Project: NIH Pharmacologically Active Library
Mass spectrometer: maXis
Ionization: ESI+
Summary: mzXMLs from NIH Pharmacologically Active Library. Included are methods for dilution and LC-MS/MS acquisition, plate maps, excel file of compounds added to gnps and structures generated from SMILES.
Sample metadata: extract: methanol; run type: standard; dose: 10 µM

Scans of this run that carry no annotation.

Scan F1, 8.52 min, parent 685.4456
1) 133.085;151
2) 147.066;142
3) 149.045;145
4) 159.118;142
5) 193.122;123
6) 207.031;176
7) 221.087;148
8) 222.085;127
9) 225.041;145
10) 240.091;123
11) 269.013;127
12) 284.880;123
13) 339.160;142
14) 341.010;142
15) 344.968;130
16) 347.182;123
17) 348.994;148
18) 349.106;127
19) 355.044;123
20) 355.070;139
21) 360.033;302
22) 619.538;130
23) 621.407;136
24) 639.442;133
25) 640.902;151
26) 681.601;142
27) 683.438;210
28) 685.442;1000

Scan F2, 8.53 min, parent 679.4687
1) 96.089;738
2) 109.103;815
3) 136.112;815
4) 206.947;784
5) 207.038;646
6) 226.949;769
7) 268.970;923
8) 269.859;677
9) 297.294;554
10) 308.118;585
11) 320.866;615
12) 327.262;677
13) 339.138;569
14) 342.997;600
15) 361.157;615
16) 367.753;708
17) 384.137;615
18) 393.162;554
19) 439.208;631
20) 495.266;877
21) 521.734;569
22) 551.346;600
23) 565.334;600
24) 567.318;569
25) 676.570;600
26) 677.062;892
27) 677.452;1000
28) 677.966;861

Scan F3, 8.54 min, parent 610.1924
1) 147.065;166
2) 149.043;543
3) 221.085;352
4) 240.095;103
5) 265.015;150
6) 265.267;115
7) 266.996;386
8) 268.001;150
9) 281.047;190
10) 282.053;208
11) 283.805;117
12) 285.008;467
13) 286.004;198
14) 287.013;137
15) 299.063;487
16) 300.058;133
17) 301.059;123
18) 342.027;147
19) 344.972;204
20) 355.071;1000
21) 356.068;208
22) 357.071;198
23) 400.983;535
24) 402.974;154
25) 418.991;154
26) 420.994;160
27) 608.442;109
28) 608.650;107

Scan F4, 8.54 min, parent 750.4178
1) 55.010;77
2) 147.113;73
3) 317.054;67
4) 431.123;63
5) 431.780;67
6) 438.270;67
7) 452.143;65
8) 465.955;76
9) 487.178;117
10) 603.491;72
11) 631.932;72
12) 637.265;101
13) 653.317;107
14) 693.338;249
15) 694.339;204
16) 694.666;79
17) 695.344;152
18) 696.342;76
19) 709.376;1000
20) 709.475;118
21) 710.381;668
22) 710.518;83
23) 711.374;400
24) 712.383;288
25) 713.373;91
26) 715.227;66
27) 716.707;65
28) 742.506;70

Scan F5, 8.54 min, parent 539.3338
1) 115.960;340
2) 128.963;396
3) 129.986;285
4) 132.986;278
5) 202.988;278
6) 219.202;285
7) 220.864;306
8) 226.945;299
9) 236.090;319
10) 260.787;285
11) 268.072;229
12) 344.974;299
13) 350.787;271
14) 375.320;264
15) 405.196;271
16) 408.782;257
17) 441.203;556
18) 464.100;278
19) 496.598;292
20) 497.273;1000
21) 498.280;458
22) 499.276;458
23) 510.190;347
24) 536.593;236
25) 537.234;264
26) 537.337;535
27) 537.385;528
28) 537.419;264

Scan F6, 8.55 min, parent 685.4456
1) 57.977;559
2) 112.052;529
3) 150.044;451
4) 155.068;441
5) 173.115;549
6) 188.071;539
7) 201.104;549
8) 222.093;451
9) 240.052;627
10) 251.976;529
11) 266.998;500
12) 271.003;431
13) 277.894;422
14) 281.054;471
15) 282.040;471
16) 285.003;471
17) 300.244;471
18) 311.297;471
19) 324.978;422
20) 341.013;1000
21) 342.005;686
22) 355.063;490
23) 356.068;490
24) 359.021;755
25) 598.343;520
26) 603.422;451
27) 647.410;461
28) 683.418;461

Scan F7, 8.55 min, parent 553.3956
1) 83.049;625
2) 126.973;398
3) 142.940;511
4) 186.078;443
5) 215.087;523
6) 226.894;455
7) 228.209;500
8) 256.049;432
9) 257.238;455
10) 265.962;511
11) 285.275;466
12) 298.340;432
13) 299.338;432
14) 311.280;398
15) 315.204;636
16) 329.251;398
17) 367.160;432
18) 369.203;386
19) 411.325;477
20) 450.418;409
21) 465.246;511
22) 489.267;511
23) 505.342;500
24) 544.557;591
25) 549.356;409
26) 550.624;1000
27) 551.337;875
28) 551.365;727

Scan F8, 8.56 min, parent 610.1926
1) 147.062;339
2) 149.045;533
3) 167.058;255
4) 207.035;197
5) 221.082;322
6) 222.087;165
7) 225.046;220
8) 239.096;525
9) 240.093;320
10) 266.998;533
11) 267.995;260
12) 268.983;207
13) 281.048;638
14) 282.048;278
15) 283.046;188
16) 285.010;1000
17) 286.011;192
18) 299.061;722
19) 300.060;333
20) 344.973;138
21) 355.069;525
22) 356.072;218
23) 357.076;136
24) 400.984;682
25) 402.974;155
26) 415.034;153
27) 418.991;195
28) 489.035;149

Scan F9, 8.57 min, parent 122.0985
1) 70.095;110
2) 92.055;225
3) 93.054;153
4) 106.064;895
5) 107.074;990
6) 108.023;230
7) 108.078;297
8) 122.097;1000

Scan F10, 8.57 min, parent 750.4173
1) 150.190;78
2) 182.063;89
3) 226.956;94
4) 243.933;78
5) 313.208;75
6) 315.063;102
7) 433.111;99
8) 445.269;75
9) 471.151;122
10) 487.199;139
11) 489.173;94
12) 489.655;85
13) 505.205;82
14) 653.303;78
15) 655.519;77
16) 677.314;90
17) 693.350;205
18) 694.350;182
19) 695.345;89
20) 695.402;82
21) 700.444;87
22) 708.834;80
23) 709.381;1000
24) 710.375;414
25) 711.374;573
26) 712.385;312
27) 736.008;83
28) 748.454;85

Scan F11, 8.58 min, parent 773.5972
1) 110.078;156
2) 122.096;152
3) 158.970;197
4) 175.127;142
5) 204.107;225
6) 219.173;554
7) 220.180;201
8) 225.052;152
9) 226.950;225
10) 265.018;183
11) 266.990;152
12) 267.988;156
13) 284.909;145
14) 286.007;149
15) 288.161;204
16) 338.869;177
17) 355.081;149
18) 378.075;142
19) 440.259;166
20) 490.330;163
21) 509.335;163
22) 513.005;177
23) 533.156;173
24) 727.523;166
25) 738.402;149
26) 771.065;177
27) 771.999;170
28) 773.592;1000

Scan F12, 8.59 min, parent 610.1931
1) 147.066;536
2) 149.043;640
3) 167.053;177
4) 207.027;179
5) 221.083;530
6) 222.089;227
7) 225.042;302
8) 239.093;545
9) 267.000;831
10) 268.001;268
11) 268.985;293
12) 281.054;302
13) 282.052;335
14) 283.029;272
15) 285.011;1000
16) 286.009;272
17) 299.061;511
18) 300.067;250
19) 326.960;220
20) 344.971;200
21) 355.069;878
22) 356.073;218
23) 357.065;227
24) 400.987;384
25) 401.982;204
26) 402.968;277
27) 418.997;202
28) 420.980;197

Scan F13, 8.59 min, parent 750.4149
1) 197.975;132
2) 222.180;119
3) 255.935;127
4) 347.126;127
5) 379.741;203
6) 387.206;127
7) 415.231;113
8) 424.226;135
9) 447.219;140
10) 503.310;119
11) 527.596;124
12) 541.340;140
13) 605.876;113
14) 637.292;127
15) 656.274;113
16) 669.454;113
17) 693.105;124
18) 693.341;232
19) 694.343;198
20) 695.347;172
21) 707.987;156
22) 709.375;1000
23) 710.380;475
24) 711.372;591
25) 712.378;301
26) 713.364;121
27) 730.813;148
28) 746.461;140

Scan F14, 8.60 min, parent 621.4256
1) 129.989;606
2) 191.061;394
3) 210.018;384
4) 239.110;404
5) 242.923;435
6) 309.317;364
7) 311.286;374
8) 324.290;374
9) 333.840;445
10) 349.838;333
11) 358.302;354
12) 359.384;475
13) 375.842;374
14) 389.232;515
15) 507.763;323
16) 522.016;364
17) 562.370;313
18) 563.862;475
19) 572.454;404
20) 577.407;364
21) 579.327;354
22) 587.210;354
23) 606.552;313
24) 617.418;354
25) 619.402;1000
26) 619.412;748
27) 619.454;687
28) 619.745;485

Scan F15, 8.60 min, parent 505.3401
1) 130.990;650
2) 134.997;684
3) 147.111;684
4) 149.988;550
5) 161.024;717
6) 183.061;600
7) 185.883;767
8) 223.130;800
9) 229.206;767
10) 256.260;633
11) 301.032;684
12) 322.058;633
13) 331.201;917
14) 349.191;734
15) 351.210;950
16) 361.126;833
17) 401.221;650
18) 433.238;584
19) 437.233;850
20) 455.069;783
21) 467.327;734
22) 502.389;1000
23) 502.402;567
24) 502.414;717
25) 503.270;633
26) 503.313;617
27) 503.358;700
28) 503.383;633

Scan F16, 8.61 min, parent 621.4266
1) 129.991;409
2) 132.078;441
3) 142.121;462
4) 210.962;387
5) 215.084;527
6) 240.956;462
7) 245.108;613
8) 285.111;398
9) 310.234;506
10) 328.183;506
11) 329.240;506
12) 343.162;506
13) 371.202;452
14) 405.453;452
15) 411.160;452
16) 414.395;409
17) 418.253;484
18) 479.316;409
19) 517.319;420
20) 518.787;420
21) 534.328;506
22) 551.360;398
23) 570.250;398
24) 577.344;549
25) 599.250;462
26) 617.749;409
27) 618.907;452
28) 619.400;1000

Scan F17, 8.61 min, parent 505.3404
1) 95.005;125
2) 129.985;145
3) 133.100;115
4) 136.125;179
5) 145.095;176
6) 149.134;125
7) 151.150;142
8) 161.066;115
9) 161.132;122
10) 171.000;213
11) 184.883;115
12) 252.870;139
13) 253.169;112
14) 359.040;95
15) 360.301;128
16) 390.253;98
17) 395.255;101
18) 404.248;142
19) 411.176;118
20) 411.293;139
21) 422.313;182
22) 424.442;101
23) 469.226;122
24) 481.384;155
25) 503.286;125
26) 503.315;132
27) 503.432;179
28) 505.335;1000

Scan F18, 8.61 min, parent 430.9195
1) 105.066;282
2) 120.090;321
3) 135.124;267
4) 149.126;427
5) 158.966;267
6) 175.137;290
7) 176.830;412
8) 182.891;336
9) 186.089;641
10) 191.088;412
11) 200.117;76
12) 228.134;305
13) 244.952;115
14) 262.033;282
15) 267.262;321
16) 274.142;237
17) 289.290;244
18) 290.127;321
19) 307.105;305
20) 311.287;443
21) 362.200;92
22) 381.348;282
23) 385.248;344
24) 410.321;206
25) 428.322;267
26) 428.437;99
27) 429.311;1000
28) 429.377;69

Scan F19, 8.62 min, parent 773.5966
1) 131.040;543
2) 149.051;426
3) 184.888;543
4) 203.141;703
5) 204.147;436
6) 219.175;1000
7) 221.193;521
8) 225.045;724
9) 226.951;511
10) 266.960;447
11) 299.063;447
12) 355.074;766
13) 357.248;436
14) 362.920;447
15) 453.262;468
16) 466.329;468
17) 495.255;511
18) 551.696;553
19) 561.350;490
20) 571.044;436
21) 634.412;447
22) 648.389;458
23) 711.114;564
24) 729.467;468
25) 738.472;468
26) 769.507;468
27) 771.486;553
28) 772.015;447

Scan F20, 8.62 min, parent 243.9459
1) 95.088;554
2) 109.103;413
3) 115.008;380
4) 118.065;359
5) 133.080;565
6) 144.083;543
7) 156.084;370
8) 158.079;424
9) 160.073;435
10) 170.075;424
11) 170.097;424
12) 171.101;772
13) 171.162;587
14) 174.130;337
15) 178.219;543
16) 182.098;522
17) 184.110;413
18) 185.877;348
19) 186.133;652
20) 188.104;533
21) 196.114;1000
22) 197.099;402
23) 198.137;435
24) 212.135;337
25) 214.160;261
26) 228.158;533
27) 231.108;380
28) 242.189;554

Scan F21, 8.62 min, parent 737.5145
1) 96.910;282
2) 101.058;316
3) 108.145;385
4) 164.068;325
5) 193.152;385
6) 216.913;393
7) 221.975;325
8) 226.942;444
9) 247.056;342
10) 252.976;402
11) 264.923;351
12) 288.181;333
13) 313.161;316
14) 313.197;385
15) 349.261;385
16) 396.910;376
17) 500.371;393
18) 534.351;368
19) 551.304;299
20) 612.374;393
21) 625.216;316
22) 634.417;342
23) 666.443;325
24) 708.489;410
25) 734.006;427
26) 735.160;299
27) 735.479;1000
28) 735.547;513

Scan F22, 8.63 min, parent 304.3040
1) 91.054;1000
2) 98.109;228
3) 106.960;214
4) 108.077;194
5) 109.095;180
6) 140.104;199
7) 146.087;204
8) 150.122;160
9) 162.084;209
10) 164.076;165
11) 165.073;209
12) 166.081;189
13) 175.098;165
14) 176.140;214
15) 178.198;160
16) 197.123;228
17) 200.107;214
18) 206.154;214
19) 212.238;660
20) 213.234;160
21) 228.120;184
22) 230.090;228
23) 230.193;257
24) 239.865;228
25) 242.151;243
26) 245.124;189
27) 259.126;199
28) 264.193;160

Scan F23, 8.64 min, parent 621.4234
1) 147.080;100
2) 158.974;115
3) 162.906;112
4) 184.973;112
5) 228.027;106
6) 242.954;115
7) 265.963;97
8) 307.256;155
9) 311.263;100
10) 311.927;97
11) 313.057;143
12) 315.173;106
13) 340.368;115
14) 352.797;103
15) 376.263;103
16) 517.678;119
17) 538.355;143
18) 553.378;143
19) 563.466;128
20) 578.374;119
21) 579.370;106
22) 617.459;100
23) 618.120;122
24) 618.418;103
25) 619.123;100
26) 619.419;419
27) 619.518;106
28) 621.416;1000

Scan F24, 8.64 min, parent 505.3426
1) 109.101;658
2) 136.117;474
3) 184.888;632
4) 196.118;553
5) 211.090;487
6) 227.129;658
7) 257.096;540
8) 269.849;605
9) 291.896;526
10) 329.151;513
11) 339.127;645
12) 382.185;487
13) 385.359;710
14) 387.197;487
15) 389.370;645
16) 392.313;513
17) 394.330;566
18) 404.257;460
19) 404.781;474
20) 427.220;553
21) 433.057;460
22) 463.318;474
23) 467.345;579
24) 476.199;526
25) 502.351;513
26) 502.389;526
27) 503.309;842
28) 503.420;1000

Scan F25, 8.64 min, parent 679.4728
1) 133.089;557
2) 171.120;689
3) 217.221;606
4) 226.937;574
5) 242.852;557
6) 251.090;885
7) 266.021;705
8) 281.046;590
9) 283.266;787
10) 294.067;721
11) 299.153;918
12) 303.025;852
13) 339.020;738
14) 383.135;525
15) 435.234;541
16) 439.191;885
17) 454.217;541
18) 495.278;623
19) 508.365;557
20) 551.308;574
21) 603.410;525
22) 610.485;606
23) 613.873;525
24) 631.409;984
25) 646.335;557
26) 676.942;721
27) 677.434;721
28) 677.454;1000

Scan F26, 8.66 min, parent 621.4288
1) 71.013;336
2) 95.083;308
3) 123.079;287
4) 146.902;336
5) 226.946;294
6) 242.846;301
7) 256.248;301
8) 273.116;357
9) 283.310;392
10) 284.843;273
11) 288.216;238
12) 311.299;252
13) 340.369;259
14) 353.067;238
15) 358.947;280
16) 421.231;322
17) 481.294;308
18) 497.403;280
19) 537.389;287
20) 549.359;252
21) 563.443;385
22) 580.564;343
23) 581.466;252
24) 618.401;294
25) 618.924;371
26) 619.391;1000
27) 619.444;385
28) 619.870;301

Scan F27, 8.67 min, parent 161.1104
1) 57.992;500
2) 67.015;263
3) 106.065;333
4) 106.884;360
5) 118.059;272
6) 131.056;562
7) 144.081;412
8) 145.080;833
9) 146.054;307
10) 146.098;1000
11) 159.101;456

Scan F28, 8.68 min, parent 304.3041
1) 91.059;242
2) 91.104;107
3) 93.062;356
4) 113.117;269
5) 121.894;235
6) 122.098;255
7) 133.098;248
8) 145.088;275
9) 158.949;54
10) 187.150;195
11) 204.136;248
12) 212.237;1000
13) 229.101;121
14) 245.112;383
15) 260.139;269
16) 262.127;208
17) 288.127;349
18) 288.256;195
19) 291.152;302
20) 302.128;275
21) 302.173;309
22) 302.197;557

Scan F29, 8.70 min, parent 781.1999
1) 69.031;796
2) 101.060;778
3) 158.964;944
4) 197.975;815
5) 223.074;852
6) 248.225;852
7) 265.969;741
8) 268.987;722
9) 282.045;926
10) 285.966;815
11) 304.985;981
12) 307.688;907
13) 313.138;704
14) 319.221;704
15) 338.295;741
16) 352.356;704
17) 355.065;852
18) 358.069;722
19) 359.024;704
20) 361.028;722
21) 380.238;741
22) 417.050;1000
23) 438.274;722
24) 481.481;963
25) 505.313;796
26) 612.405;741
27) 643.423;981
28) 666.517;778

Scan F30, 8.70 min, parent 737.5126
1) 97.059;729
2) 206.191;729
3) 259.168;610
4) 265.963;882
5) 278.005;627
6) 281.060;814
7) 284.181;983
8) 298.709;627
9) 422.281;644
10) 461.251;797
11) 512.672;729
12) 534.035;627
13) 554.300;898
14) 561.365;644
15) 583.387;695
16) 596.395;797
17) 599.524;729
18) 605.382;898
19) 605.886;814
20) 623.388;762
21) 650.409;882
22) 663.971;864
23) 670.433;1000
24) 733.538;847
25) 734.547;644
26) 734.790;797
27) 735.479;678
28) 735.799;864

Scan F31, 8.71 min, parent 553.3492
1) 95.009;108
2) 161.009;108
3) 199.092;136
4) 282.032;136
5) 298.340;125
6) 300.684;111
7) 313.920;106
8) 355.112;122
9) 363.286;100
10) 364.105;128
11) 365.265;119
12) 369.182;108
13) 370.205;125
14) 386.151;106
15) 403.230;131
16) 441.204;208
17) 446.349;106
18) 461.431;133
19) 497.279;1000
20) 498.279;355
21) 499.277;106
22) 500.293;108
23) 550.376;114
24) 550.635;231
25) 551.352;272
26) 551.474;119
27) 551.599;161
28) 551.698;122

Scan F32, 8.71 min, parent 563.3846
1) 147.102;301
2) 149.127;241
3) 158.968;301
4) 170.091;331
5) 193.197;353
6) 235.196;293
7) 281.287;241
8) 289.149;248
9) 316.167;338
10) 322.705;263
11) 323.088;211
12) 346.160;278
13) 357.132;301
14) 369.201;271
15) 427.294;241
16) 429.267;316
17) 429.300;331
18) 463.773;218
19) 470.976;353
20) 503.928;226
21) 517.303;226
22) 518.349;316
23) 538.488;368
24) 545.317;271
25) 551.652;248
26) 560.390;316
27) 561.393;1000
28) 561.471;218

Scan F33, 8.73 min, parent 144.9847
1) 60.962;136
2) 87.092;160
3) 89.900;163
4) 103.955;1000
5) 104.959;195
6) 117.070;195
7) 121.918;121
8) 121.970;615
9) 123.959;179
10) 131.063;276
11) 131.965;179
12) 132.067;171
13) 132.125;97
14) 133.961;179

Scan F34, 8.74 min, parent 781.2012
1) 115.075;267
2) 225.055;369
3) 227.198;385
4) 265.961;364
5) 266.990;251
6) 269.996;246
7) 281.048;426
8) 285.014;236
9) 286.023;446
10) 287.005;226
11) 301.052;256
12) 369.909;272
13) 379.742;226
14) 381.244;231
15) 430.094;287
16) 551.703;302
17) 597.412;241
18) 627.425;328
19) 642.314;231
20) 653.428;241
21) 664.413;251
22) 678.440;251
23) 712.130;226
24) 770.641;251
25) 778.613;226
26) 778.951;302
27) 779.552;251
28) 781.197;1000

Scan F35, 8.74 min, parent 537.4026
1) 129.987;447
2) 136.112;404
3) 150.093;436
4) 159.080;649
5) 208.125;468
6) 232.782;351
7) 247.188;617
8) 252.871;574
9) 255.134;415
10) 267.003;362
11) 283.277;426
12) 289.840;319
13) 301.050;479
14) 305.184;372
15) 318.789;426
16) 367.192;447
17) 370.207;415
18) 381.789;415
19) 391.205;479
20) 409.786;298
21) 457.336;362
22) 477.272;394
23) 482.294;521
24) 482.391;489
25) 534.325;330
26) 535.292;340
27) 535.322;500
28) 537.400;1000

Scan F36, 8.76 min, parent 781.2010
1) 122.096;248
2) 123.097;143
3) 147.063;150
4) 148.068;143
5) 153.031;143
6) 158.153;172
7) 225.046;274
8) 226.040;153
9) 255.926;153
10) 281.045;159
11) 285.006;150
12) 287.027;153
13) 300.068;153
14) 341.021;223
15) 348.898;146
16) 355.080;233
17) 359.024;239
18) 360.021;166
19) 375.287;182
20) 459.219;169
21) 511.322;172
22) 532.680;146
23) 554.352;146
24) 576.964;159
25) 586.724;172
26) 686.463;166
27) 756.507;188
28) 781.194;1000

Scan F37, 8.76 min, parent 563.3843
1) 108.058;101
2) 129.992;106
3) 158.965;234
4) 175.132;136
5) 226.952;101
6) 228.947;112
7) 236.976;98
8) 242.080;122
9) 282.269;101
10) 310.141;90
11) 314.863;149
12) 353.957;96
13) 369.212;106
14) 394.026;101
15) 429.411;106
16) 431.174;125
17) 449.276;93
18) 450.336;93
19) 494.005;101
20) 495.270;144
21) 502.258;136
22) 523.391;130
23) 523.723;114
24) 525.497;98
25) 533.332;117
26) 541.892;101
27) 561.401;202
28) 563.378;1000

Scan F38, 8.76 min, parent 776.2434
1) 101.056;265
2) 129.994;331
3) 147.061;271
4) 149.038;259
5) 223.061;572
6) 225.044;265
7) 239.110;319
8) 266.994;494
9) 281.050;693
10) 282.042;283
11) 283.045;271
12) 284.986;337
13) 285.013;283
14) 286.007;271
15) 299.060;584
16) 300.059;596
17) 307.741;265
18) 341.019;428
19) 342.013;392
20) 355.066;1000
21) 356.070;813
22) 359.025;675
23) 371.100;283
24) 373.123;343
25) 430.914;355
26) 496.818;271
27) 715.443;265
28) 774.521;307

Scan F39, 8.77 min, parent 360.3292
1) 108.083;132
2) 131.079;105
3) 152.124;120
4) 156.861;90
5) 158.100;117
6) 174.091;126
7) 197.081;120
8) 213.000;159
9) 226.958;138
10) 230.151;114
11) 237.089;123
12) 247.176;126
13) 258.198;93
14) 268.295;159
15) 279.018;114
16) 295.078;99
17) 303.885;123
18) 311.710;105
19) 312.332;93
20) 316.210;105
21) 328.263;189
22) 329.267;99
23) 340.337;141
24) 342.277;383
25) 343.052;87
26) 343.276;281
27) 344.104;120
28) 358.306;1000

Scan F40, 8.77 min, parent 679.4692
1) 97.100;204
2) 116.072;233
3) 179.119;196
4) 212.135;176
5) 215.035;151
6) 270.980;171
7) 297.191;143
8) 299.153;159
9) 320.870;167
10) 343.145;212
11) 363.312;167
12) 365.341;143
13) 433.322;163
14) 437.320;167
15) 444.719;155
16) 537.395;371
17) 538.395;155
18) 540.397;163
19) 603.401;143
20) 607.387;176
21) 643.914;200
22) 665.444;155
23) 676.455;163
24) 676.500;188
25) 676.611;171
26) 677.432;306
27) 677.462;212
28) 679.463;1000

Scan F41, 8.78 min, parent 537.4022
1) 54.033;468
2) 85.999;459
3) 109.068;541
4) 129.994;395
5) 156.087;385
6) 158.012;376
7) 179.108;422
8) 187.131;385
9) 225.073;440
10) 265.979;486
11) 304.975;422
12) 308.810;459
13) 338.116;468
14) 355.824;385
15) 362.997;504
16) 369.190;1000
17) 399.191;385
18) 403.213;440
19) 407.180;450
20) 408.784;413
21) 420.810;431
22) 426.796;376
23) 437.258;477
24) 452.187;385
25) 470.449;413
26) 475.296;404
27) 488.319;404
28) 498.856;495

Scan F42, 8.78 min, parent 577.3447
1) 109.000;300
2) 128.948;238
3) 141.119;256
4) 150.113;356
5) 152.957;262
6) 167.931;281
7) 186.949;550
8) 188.949;300
9) 222.949;250
10) 240.960;1000
11) 241.022;275
12) 242.953;881
13) 252.154;281
14) 274.057;275
15) 350.249;262
16) 371.161;275
17) 378.316;294
18) 409.148;262
19) 409.194;294
20) 410.153;481
21) 411.141;325
22) 411.182;300
23) 442.744;319
24) 448.041;238
25) 557.454;300
26) 574.361;275
27) 575.358;462
28) 575.441;269

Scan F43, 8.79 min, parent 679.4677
1) 99.044;490
2) 241.044;440
3) 347.238;540
4) 383.124;410
5) 387.233;380
6) 438.779;390
7) 439.905;380
8) 446.282;420
9) 451.265;430
10) 495.266;390
11) 509.514;420
12) 520.403;440
13) 577.977;380
14) 586.733;380
15) 588.480;340
16) 591.385;480
17) 607.406;540
18) 616.589;380
19) 626.862;500
20) 634.223;350
21) 645.470;430
22) 663.454;380
23) 675.452;560
24) 676.439;340
25) 676.995;340
26) 677.444;1000
27) 677.761;370
28) 677.839;430

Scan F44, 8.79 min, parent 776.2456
1) 157.123;444
2) 167.055;433
3) 197.974;422
4) 220.182;678
5) 230.870;511
6) 238.916;467
7) 283.049;478
8) 285.004;422
9) 296.015;456
10) 301.171;456
11) 316.181;489
12) 341.002;478
13) 345.956;422
14) 355.072;1000
15) 509.321;478
16) 553.382;689
17) 561.380;467
18) 571.098;611
19) 577.356;422
20) 663.469;500
21) 707.438;489
22) 720.472;522
23) 723.429;433
24) 740.515;467
25) 771.968;522
26) 772.527;444
27) 772.803;467
28) 773.517;811

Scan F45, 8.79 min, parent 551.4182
1) 119.069;484
2) 122.092;583
3) 173.074;418
4) 180.948;528
5) 185.073;385
6) 187.088;429
7) 188.083;692
8) 243.202;495
9) 257.118;418
10) 270.278;407
11) 296.334;583
12) 298.346;637
13) 313.178;748
14) 316.316;330
15) 368.039;352
16) 371.227;407
17) 384.227;473
18) 461.542;473
19) 465.248;495
20) 481.259;495
21) 491.416;341
22) 512.038;352
23) 518.331;550
24) 541.211;440
25) 549.349;418
26) 549.485;429
27) 549.807;538
28) 551.416;1000

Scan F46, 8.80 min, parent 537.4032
1) 51.987;417
2) 122.087;470
3) 143.017;400
4) 144.026;461
5) 162.865;417
6) 165.080;374
7) 171.055;383
8) 184.882;374
9) 225.037;383
10) 271.207;374
11) 280.846;374
12) 286.067;426
13) 303.829;426
14) 319.890;374
15) 337.808;383
16) 344.702;374
17) 354.215;417
18) 369.207;1000
19) 370.196;591
20) 371.207;444
21) 439.763;609
22) 447.156;400
23) 467.913;452
24) 469.723;548
25) 483.142;391
26) 530.036;391
27) 534.007;426
28) 535.293;417

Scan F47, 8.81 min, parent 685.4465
1) 93.067;732
2) 97.063;535
3) 126.071;521
4) 175.037;789
5) 271.162;789
6) 282.048;620
7) 341.017;606
8) 423.202;676
9) 451.413;563
10) 452.504;549
11) 458.818;620
12) 496.427;606
13) 537.378;535
14) 538.408;606
15) 539.379;535
16) 549.353;549
17) 582.354;591
18) 621.416;747
19) 621.639;535
20) 627.628;634
21) 639.386;591
22) 667.211;549
23) 667.385;563
24) 682.432;747
25) 683.097;620
26) 683.117;535
27) 683.430;1000
28) 683.792;690

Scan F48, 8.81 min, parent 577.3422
1) 122.929;247
2) 168.939;466
3) 170.937;236
4) 186.944;431
5) 198.950;299
6) 222.939;328
7) 234.181;253
8) 240.960;931
9) 241.959;213
10) 242.955;1000
11) 244.953;414
12) 264.006;316
13) 276.206;253
14) 313.194;293
15) 322.262;264
16) 329.187;305
17) 334.131;236
18) 337.289;224
19) 352.292;218
20) 355.336;287
21) 370.184;218
22) 409.145;661
23) 412.142;247
24) 542.323;236
25) 574.433;328
26) 575.438;316
27) 575.840;230
28) 577.337;701

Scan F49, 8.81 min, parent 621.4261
1) 74.978;130
2) 168.937;205
3) 170.934;191
4) 186.949;149
5) 188.050;127
6) 188.945;161
7) 216.922;120
8) 222.942;117
9) 240.958;1000
10) 241.964;262
11) 242.955;858
12) 286.343;115
13) 325.062;120
14) 409.145;394
15) 410.140;215
16) 411.137;257
17) 413.139;161
18) 447.278;139
19) 518.439;137
20) 537.393;230
21) 575.324;115
22) 577.329;438
23) 578.335;115
24) 579.329;450
25) 580.336;328
26) 581.581;125
27) 584.389;147
28) 619.426;174

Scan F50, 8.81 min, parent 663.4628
1) 54.063;228
2) 148.095;217
3) 186.071;311
4) 199.097;294
5) 201.059;311
6) 219.185;228
7) 286.275;222
8) 289.020;244
9) 289.094;367
10) 291.111;272
11) 345.157;494
12) 346.155;233
13) 411.278;300
14) 467.508;256
15) 475.313;294
16) 495.259;511
17) 496.320;244
18) 537.370;244
19) 538.391;250
20) 551.324;1000
21) 553.337;233
22) 554.886;289
23) 583.391;278
24) 600.377;250
25) 607.367;505
26) 660.396;244
27) 661.493;300
28) 663.459;811

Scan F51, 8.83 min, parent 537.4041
1) 199.090;211
2) 231.808;277
3) 269.241;282
4) 334.400;244
5) 341.242;244
6) 353.803;310
7) 356.936;235
8) 361.799;249
9) 363.786;249
10) 369.206;1000
11) 370.204;526
12) 371.195;315
13) 393.118;225
14) 412.336;211
15) 423.521;211
16) 440.707;291
17) 444.953;239
18) 446.201;211
19) 450.056;244
20) 455.239;235
21) 457.186;211
22) 479.370;324
23) 514.359;225
24) 526.998;239
25) 534.582;263
26) 534.859;347
27) 535.319;310
28) 535.790;211
